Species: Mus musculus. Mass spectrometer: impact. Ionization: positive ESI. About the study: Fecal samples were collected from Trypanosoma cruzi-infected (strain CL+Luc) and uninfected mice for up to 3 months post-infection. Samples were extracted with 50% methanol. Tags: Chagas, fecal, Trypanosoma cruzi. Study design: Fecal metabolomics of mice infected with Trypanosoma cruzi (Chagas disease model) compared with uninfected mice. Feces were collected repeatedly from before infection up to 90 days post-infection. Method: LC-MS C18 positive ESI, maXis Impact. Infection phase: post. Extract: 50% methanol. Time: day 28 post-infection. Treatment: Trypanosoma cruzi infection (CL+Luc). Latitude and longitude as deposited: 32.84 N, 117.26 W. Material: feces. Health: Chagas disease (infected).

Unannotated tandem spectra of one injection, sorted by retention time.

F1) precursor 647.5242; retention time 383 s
Mass: 279.235,297.246,261.225,280.238,95.090,161.139,298.249,137.137,109.106,243.215,262.227,81.076,223.171,135.122,645.430,335.221,123.121,145.106,359.665,355.267,175.151,277.222,645.370,121.107,173.124,179.142,133.103,315.255,337.242,357.282,151.152,137.102,165.131,476.345,333.268,155.111
Relative: 1.00,0.33,0.27,0.22,0.10,0.07,0.07,0.06,0.06,0.06,0.05,0.05,0.05,0.05,0.05,0.05,0.05,0.05,0.04,0.04,0.04,0.04,0.04,0.04,0.03,0.03,0.03,0.03,0.03,0.03,0.03,0.03,0.03,0.03,0.03,0.03

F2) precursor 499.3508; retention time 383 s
Mass: 497.319,497.806,461.291,333.241,461.789,496.310,462.292,479.310,123.046,481.327,355.234,367.218,433.271
Relative: 1.00,0.22,0.12,0.07,0.06,0.03,0.03,0.03,0.02,0.02,0.02,0.02,0.02

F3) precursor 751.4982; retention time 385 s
Mass: 679.461,680.463,131.075,681.465
Relative: 1.00,0.41,0.16,0.09

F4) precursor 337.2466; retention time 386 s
Mass: 123.048,319.231,320.303,151.082,291.241,147.119,177.171,335.220,137.064,149.064
Relative: 1.00,0.13,0.11,0.07,0.07,0.06,0.06,0.06,0.06,0.05

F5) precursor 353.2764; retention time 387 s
Mass: 179.038,351.256,123.048,133.106,119.090,180.044,147.122,201.011,138.060,151.043,81.075,171.119,121.036
Relative: 1.00,0.54,0.40,0.32,0.30,0.24,0.23,0.22,0.21,0.21,0.21,0.21,0.19

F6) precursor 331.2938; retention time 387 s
Mass: 95.091,109.105,263.240,121.106,163.153,149.137,135.121,97.106,147.121,81.076,133.105,245.229,83.091,107.090,161.138,119.089,123.121,93.075,175.153,189.167,137.135,151.117,69.075,165.131,97.070,105.075,281.253,137.100,151.154,111.121,153.132,67.061,123.083,125.102,111.084,203.182
Relative: 1.00,0.81,0.69,0.60,0.59,0.59,0.58,0.57,0.56,0.55,0.52,0.43,0.38,0.38,0.35,0.33,0.30,0.28,0.28,0.26,0.25,0.24,0.23,0.21,0.20,0.20,0.19,0.15,0.14,0.14,0.14,0.14,0.13,0.13,0.13,0.12

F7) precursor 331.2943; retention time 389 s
Mass: 95.091,109.106,81.076,135.121,149.137,121.106,97.107,133.106,83.091,119.091,93.075,263.240,163.152,107.090,147.121,161.136,69.076,245.228,175.152,97.070,123.121,189.167,111.085,105.076,151.116,139.116,125.101,137.137,111.122,281.251,165.133,79.059,153.132,91.060,177.168,151.153
Relative: 1.00,0.67,0.59,0.55,0.54,0.53,0.52,0.52,0.46,0.38,0.36,0.36,0.34,0.34,0.33,0.32,0.31,0.30,0.30,0.28,0.25,0.24,0.16,0.16,0.15,0.15,0.14,0.13,0.12,0.11,0.11,0.11,0.11,0.10,0.10,0.09

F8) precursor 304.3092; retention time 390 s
Mass: 91.060,212.241,213.244,95.091,92.065,133.105,93.076,274.128,147.123
Relative: 1.00,0.94,0.13,0.05,0.04,0.03,0.02,0.02,0.02

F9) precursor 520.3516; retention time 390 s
Mass: 184.077,104.112,185.082,125.004,86.102,502.331,337.277,517.382,105.116,258.112
Relative: 1.00,0.23,0.07,0.06,0.04,0.03,0.03,0.03,0.02,0.02

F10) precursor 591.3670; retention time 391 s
Mass: 335.215,222.132,363.209,188.147,336.219,589.829,364.216,476.296,223.134,229.159,189.150,116.076,130.072,337.220,591.371,477.293,86.103,589.331,589.374,250.124,355.266,301.156
Relative: 1.00,0.59,0.45,0.31,0.27,0.21,0.10,0.10,0.09,0.08,0.05,0.04,0.04,0.04,0.04,0.04,0.03,0.03,0.02,0.02,0.02,0.02

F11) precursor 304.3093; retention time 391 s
Mass: 91.060,212.241,213.244,92.063,147.123,105.074,107.092,135.122,161.138,121.108,159.121,302.309,180.104
Relative: 1.00,0.78,0.08,0.06,0.03,0.03,0.02,0.02,0.02,0.02,0.02,0.02,0.02

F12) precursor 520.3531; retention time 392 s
Mass: 184.077,104.112,125.005,185.080,502.331,86.101,258.114,337.275,517.382,503.334
Relative: 1.00,0.23,0.06,0.06,0.05,0.04,0.03,0.02,0.02,0.02

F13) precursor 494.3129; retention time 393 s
Mass: 222.132,335.215,188.147,223.135,130.069,336.218,131.077,189.149,347.234,258.119,120.086,363.210,149.100,205.103,250.128
Relative: 1.00,0.45,0.44,0.26,0.17,0.15,0.07,0.06,0.04,0.04,0.03,0.03,0.03,0.02,0.02

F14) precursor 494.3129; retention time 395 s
Mass: 222.132,184.078,335.216,188.148,130.069,223.135,131.078,336.216,189.150,175.152,185.081,120.086,147.121,86.101,107.093,165.094,333.240,363.210,494.310,345.210,149.102,347.222,327.197,385.227,91.059,491.297,125.004,223.100,95.089,135.123,187.152,133.108,479.318,145.107,492.344,259.178
Relative: 1.00,0.64,0.40,0.36,0.22,0.19,0.10,0.08,0.05,0.05,0.05,0.05,0.04,0.04,0.04,0.04,0.03,0.03,0.03,0.03,0.03,0.03,0.03,0.03,0.03,0.03,0.03,0.03,0.02,0.02,0.02,0.02,0.02,0.02,0.02,0.02

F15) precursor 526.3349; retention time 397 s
Mass: 490.314,490.816,131.074,165.094,222.134,230.119,491.320,201.101,335.216,166.100,491.823,188.147,524.406,126.027,208.136,223.133,523.322,109.106,524.328,194.114,319.182,184.074,159.120,103.079,509.297,224.174,133.088,435.257,132.079,238.125,327.178,512.331
Relative: 1.00,0.43,0.39,0.35,0.19,0.18,0.17,0.14,0.13,0.09,0.09,0.09,0.09,0.09,0.09,0.09,0.09,0.08,0.08,0.07,0.07,0.07,0.06,0.05,0.05,0.05,0.05,0.05,0.05,0.05,0.05,0.05

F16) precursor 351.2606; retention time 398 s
Mass: 349.238,325.208,311.191,329.205,343.218,121.036,349.189,179.036,247.091,109.036,167.041,307.194,177.109,197.050
Relative: 1.00,0.20,0.19,0.13,0.10,0.10,0.08,0.07,0.07,0.07,0.07,0.06,0.06,0.06

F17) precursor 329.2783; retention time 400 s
Mass: 109.106,95.091,81.076,121.106,279.236,135.121,107.091,93.076,133.106,149.137,261.225,131.090,123.120,145.106,161.137,119.089,147.121,155.111,79.060,105.076,159.122,139.116,97.105,91.060,173.133,137.137,97.070,123.087,67.059,149.101,163.154,175.153,111.085,137.101,151.117,83.091
Relative: 1.00,1.00,0.66,0.62,0.47,0.46,0.45,0.39,0.37,0.33,0.32,0.31,0.29,0.29,0.28,0.24,0.23,0.23,0.23,0.21,0.21,0.18,0.18,0.17,0.16,0.16,0.14,0.14,0.13,0.13,0.12,0.11,0.11,0.11,0.11,0.10

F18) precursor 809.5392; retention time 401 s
Mass: 737.502,131.075,738.505,483.308,351.252,739.510
Relative: 1.00,0.56,0.47,0.24,0.20,0.15

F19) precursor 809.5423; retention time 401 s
Mass: 737.502,131.075,738.506,483.310,351.254
Relative: 1.00,0.59,0.46,0.34,0.26

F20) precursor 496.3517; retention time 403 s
Mass: 184.078,104.112,125.004,185.081,86.102,313.277,478.330,258.113
Relative: 1.00,0.25,0.06,0.06,0.05,0.04,0.03,0.03

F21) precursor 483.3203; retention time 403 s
Mass: 481.331,308.299,333.241,149.101,397.278,446.284,189.131,133.105,453.293,335.192,135.121,131.075,407.213,309.302,327.231,423.182,163.117
Relative: 1.00,0.13,0.08,0.07,0.06,0.06,0.05,0.04,0.04,0.04,0.04,0.04,0.03,0.03,0.03,0.03,0.03

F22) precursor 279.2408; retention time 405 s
Mass: 95.091,81.075,67.061,109.106,135.121,79.060,93.075,107.090,149.136,133.106,119.090,131.090,147.122,105.076,121.107,173.134,145.107,91.061,149.100,163.115,137.137,161.138,187.147,83.094,117.074,96.097,191.145,82.079,159.119,121.069,163.155,240.160,261.224
Relative: 1.00,0.84,0.35,0.35,0.28,0.21,0.21,0.18,0.16,0.15,0.13,0.13,0.12,0.11,0.10,0.10,0.09,0.08,0.07,0.07,0.07,0.07,0.06,0.06,0.05,0.05,0.05,0.05,0.05,0.04,0.04,0.04,0.04

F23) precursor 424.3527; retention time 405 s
Mass: 149.101,335.192,85.034,353.205,189.131,336.195,203.148,317.181,109.105,354.210,133.106,95.091,191.109,144.107,151.080,257.192,135.122,150.105,190.131,201.130,161.135,81.076,175.117,93.073,147.120,121.106,174.111,115.040,163.117,123.048,123.121,151.115,97.107,125.101,105.074,69.076
Relative: 1.00,0.76,0.51,0.46,0.34,0.18,0.16,0.15,0.12,0.12,0.12,0.10,0.10,0.10,0.09,0.08,0.08,0.08,0.07,0.07,0.07,0.06,0.06,0.06,0.06,0.06,0.05,0.05,0.05,0.05,0.05,0.05,0.04,0.04,0.04,0.03

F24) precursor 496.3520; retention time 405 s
Mass: 184.077,104.112,125.005,185.081,478.331,313.276,86.103,494.355
Relative: 1.00,0.26,0.09,0.07,0.06,0.06,0.05,0.02

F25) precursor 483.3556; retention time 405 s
Mass: 481.330,308.297,333.240,481.253,397.274,149.098
Relative: 1.00,0.12,0.11,0.09,0.06,0.05

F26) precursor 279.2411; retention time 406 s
Mass: 95.091,81.075,109.106,67.060,93.074,105.075,107.091,135.123,79.060,149.135,133.106,145.105,121.106,91.058,131.090,109.069,173.137,123.122,82.078,83.093,135.089,149.100,222.145,159.118,98.979,147.120,231.154,209.146
Relative: 1.00,0.75,0.37,0.36,0.20,0.19,0.19,0.18,0.16,0.15,0.14,0.12,0.11,0.11,0.10,0.10,0.09,0.08,0.08,0.07,0.07,0.07,0.06,0.06,0.06,0.06,0.06,0.05

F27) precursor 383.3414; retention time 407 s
Mass: 159.122,157.105,145.106,147.121,133.106,107.090,121.106,131.090,335.192,95.091,213.166,365.320,109.106,161.138,173.138,185.136,149.136,135.122,199.152,105.075,123.121,175.152,353.203,81.076,119.092,281.232,163.153,117.075,143.089,239.185,253.198,146.111,197.138,183.121,171.118,93.075
Relative: 1.00,0.81,0.80,0.57,0.55,0.38,0.36,0.36,0.35,0.35,0.33,0.32,0.32,0.30,0.26,0.25,0.25,0.25,0.24,0.24,0.24,0.21,0.20,0.19,0.17,0.16,0.16,0.15,0.15,0.15,0.14,0.13,0.13,0.13,0.13,0.13

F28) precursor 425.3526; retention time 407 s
Mass: 149.100,189.131,85.034,175.116,335.192,309.261,151.078,150.104,353.205,144.107,203.148,149.137,145.104,95.091,191.111,201.130,355.262,336.196,370.284,107.091,310.262,161.135,123.120,153.134,257.192,121.104,204.152,109.106,133.108,185.136,171.118,215.145,105.074,229.165,354.208,163.118
Relative: 1.00,0.39,0.25,0.20,0.16,0.16,0.14,0.13,0.13,0.12,0.11,0.09,0.09,0.09,0.09,0.08,0.08,0.08,0.08,0.08,0.07,0.07,0.07,0.07,0.06,0.06,0.05,0.05,0.05,0.05,0.05,0.05,0.05,0.05,0.05,0.05

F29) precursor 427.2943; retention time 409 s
Mass: 149.101,189.131,203.146,85.033,424.342,175.114,150.105,145.104,121.105,425.344,135.121,425.286,355.218,107.091,161.137,201.131,174.109,337.204,173.101,190.135,257.195,187.113,151.083,119.091,115.040,144.107,109.106,81.077,133.105,203.185,353.200,83.091,147.119,123.120,188.124,157.105
Relative: 1.00,0.29,0.14,0.12,0.09,0.09,0.07,0.07,0.07,0.07,0.07,0.06,0.05,0.05,0.04,0.04,0.04,0.04,0.03,0.03,0.03,0.03,0.03,0.03,0.03,0.03,0.03,0.03,0.03,0.03,0.03,0.03,0.03,0.03,0.03,0.02

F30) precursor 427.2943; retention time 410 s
Mass: 149.100,189.131,355.218,203.148,337.204,175.115,150.102,151.077,425.345,425.288,133.105,147.120,85.033,190.134,191.110,424.342,356.225,161.135,109.107,338.216,97.106,95.091,107.090,353.201,201.169,174.108,93.075,425.235,204.150,171.120,144.107,121.107,335.193,115.041,161.102,105.072
Relative: 1.00,0.32,0.21,0.21,0.21,0.16,0.14,0.13,0.10,0.10,0.09,0.09,0.08,0.08,0.07,0.07,0.06,0.06,0.06,0.06,0.06,0.05,0.05,0.05,0.05,0.04,0.04,0.04,0.04,0.04,0.04,0.04,0.04,0.03,0.03,0.03

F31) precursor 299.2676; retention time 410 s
Mass: 95.091,81.076,109.106,121.106,107.091,133.106,83.091,135.121,93.075,161.137,147.121,97.106,149.136,119.090,123.122,69.076,105.074,79.060,175.153,163.152,91.060,189.167,97.069,165.132,111.085,137.136,263.240,245.226,151.116,125.099,137.101,67.059,139.115,105.051,179.146,123.085
Relative: 1.00,0.58,0.57,0.56,0.50,0.47,0.46,0.42,0.41,0.41,0.40,0.36,0.27,0.26,0.24,0.24,0.21,0.20,0.20,0.20,0.18,0.17,0.12,0.11,0.11,0.11,0.11,0.10,0.10,0.10,0.10,0.09,0.09,0.09,0.08,0.07

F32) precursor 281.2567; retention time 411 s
Mass: 95.091,81.076,109.106,93.075,107.091,133.106,147.121,121.106,83.092,105.074,119.090,97.105,149.137,135.121,79.060,91.059,67.061,97.070,161.137,69.076,123.121,137.100,245.230,175.154,137.138,111.085,165.132,163.152,263.239,139.115,189.166,151.116,123.085,96.095,151.152,85.070
Relative: 1.00,0.58,0.55,0.46,0.44,0.36,0.35,0.32,0.31,0.28,0.26,0.24,0.24,0.23,0.23,0.18,0.17,0.16,0.15,0.14,0.13,0.12,0.12,0.11,0.11,0.11,0.11,0.11,0.09,0.08,0.07,0.07,0.07,0.07,0.06,0.06

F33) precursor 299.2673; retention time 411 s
Mass: 95.091,109.106,81.075,121.106,133.106,97.106,107.091,83.090,147.121,135.121,93.075,149.137,119.090,123.121,69.076,79.060,163.153,161.137,91.060,175.152,105.075,97.070,111.085,67.061,137.136,245.230,263.241,137.099,111.122,165.133,151.114,139.115,189.166,125.101,203.184,153.131
Relative: 1.00,0.65,0.61,0.51,0.50,0.46,0.46,0.42,0.40,0.40,0.39,0.33,0.31,0.27,0.24,0.22,0.22,0.21,0.21,0.21,0.19,0.18,0.15,0.14,0.14,0.14,0.13,0.13,0.11,0.11,0.10,0.10,0.08,0.07,0.07,0.07

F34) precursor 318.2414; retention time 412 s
Mass: 95.092,133.106,81.074,93.075,109.106,121.107,107.091,97.106,123.051
Relative: 1.00,0.95,0.90,0.70,0.70,0.47,0.46,0.40,0.39

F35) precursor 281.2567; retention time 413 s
Mass: 95.090,81.076,109.106,83.090,135.120,119.090,107.090,133.106,97.106,93.075,121.106,149.137,147.121,79.060,91.058,105.075,67.061,161.138,123.121,69.077,163.151,137.100,189.170,111.086,97.071,245.229,137.137,151.115,139.118,175.153,123.085,105.051,109.070,148.124,145.105,203.183
Relative: 1.00,0.71,0.58,0.46,0.42,0.39,0.39,0.39,0.38,0.35,0.34,0.31,0.30,0.28,0.28,0.27,0.25,0.22,0.21,0.19,0.18,0.15,0.13,0.12,0.12,0.11,0.11,0.11,0.09,0.09,0.08,0.08,0.08,0.07,0.07,0.07

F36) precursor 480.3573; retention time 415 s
Mass: 184.077,104.112,125.005,240.103,181.031,86.102,166.066,105.113,356.150,165.095,149.100,333.244,357.157,185.079,241.109,463.283,131.075,143.015,310.146,81.076,98.989,315.236,355.219,155.014,103.079,343.222,205.128,182.032
Relative: 1.00,0.63,0.41,0.36,0.34,0.20,0.08,0.07,0.07,0.07,0.05,0.05,0.04,0.04,0.04,0.03,0.03,0.03,0.03,0.03,0.02,0.02,0.02,0.02,0.02,0.02,0.02,0.02

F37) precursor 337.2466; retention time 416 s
Mass: 123.049,305.214,137.064,319.197,124.052,149.065,277.219,261.104,242.073,163.078,111.051,301.155,165.094,151.080
Relative: 1.00,0.14,0.08,0.07,0.05,0.05,0.05,0.03,0.03,0.02,0.02,0.02,0.02,0.02

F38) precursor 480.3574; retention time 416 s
Mass: 184.077,104.112,125.004,181.029,240.103,86.102,165.094,166.068,356.151,355.218,131.077,333.244,463.282,98.989,149.100,241.106,231.141,205.124,185.082,123.123,331.226,337.207,105.117,109.106,433.243,151.115,310.148,419.116,478.311,343.224,317.243,191.110,189.132,149.138
Relative: 1.00,0.65,0.45,0.30,0.29,0.24,0.08,0.08,0.06,0.05,0.05,0.04,0.04,0.04,0.04,0.04,0.03,0.03,0.03,0.03,0.03,0.03,0.03,0.03,0.03,0.03,0.03,0.03,0.03,0.02,0.02,0.02,0.02,0.02

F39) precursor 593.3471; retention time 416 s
Mass: 301.157,180.106,302.161,303.170,466.234,263.241,181.108,245.231,467.240,281.250
Relative: 1.00,0.38,0.21,0.07,0.06,0.04,0.04,0.02,0.02,0.02

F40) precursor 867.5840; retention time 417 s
Mass: 131.075,795.546,796.552,132.077
Relative: 1.00,0.67,0.26,0.18
